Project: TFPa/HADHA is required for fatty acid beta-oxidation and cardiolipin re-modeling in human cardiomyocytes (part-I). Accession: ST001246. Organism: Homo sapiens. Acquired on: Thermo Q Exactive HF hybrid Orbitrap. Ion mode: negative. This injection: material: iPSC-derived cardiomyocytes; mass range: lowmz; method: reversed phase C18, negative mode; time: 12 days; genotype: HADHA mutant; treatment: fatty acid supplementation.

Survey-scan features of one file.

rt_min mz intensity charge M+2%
12.37 299.259 1.4e5 - -
12.37 255.087 1.3e5 - -
12.38 150.001 4.8e5 - -
12.38 299.202 1.5e5 - -
12.38 419.229 1.7e5 - -
12.38 403.197 1.5e5 - -
12.38 169.086 1.5e5 - -
12.38 1124.205 1.5e5 - -
12.39 116.927 1.2e6 - -
12.39 311.169 7.4e5 - -
12.39 155.070 5.5e5 - -
12.39 339.200 4.4e5 - -
12.39 339.233 3.3e5 1 -
12.39 305.161 2.7e5 - -
12.39 297.153 2.2e5 - -
12.39 405.213 1.9e5 - -
12.39 361.187 1.8e5 - -
12.39 301.166 1.7e5 - -
12.39 143.107 1.7e5 - -
12.39 307.140 1.5e5 - -
12.41 289.129 1.5e5 - -
12.42 187.097 1.7e5 - -
12.42 173.045 1.4e5 - -
12.45 333.155 4.2e5 - -
12.45 241.108 3.6e5 - -
12.45 294.179 2.9e5 - -
12.45 217.028 2.3e5 - -
12.45 265.148 1.9e5 - -
12.45 312.172 1.4e5 - -
12.45 269.140 1.4e5 - -
12.46 352.213 2.2e5 - -
12.46 315.145 1.9e5 - -
12.46 435.224 1.8e5 - -
12.46 291.145 1.7e5 - -
12.46 299.150 1.5e5 - -
12.46 212.021 5.6e5 - -
12.46 199.170 2.7e5 - -
12.46 157.086 2.0e5 - -
12.46 359.171 1.7e5 - -
12.46 275.150 1.7e5 - -
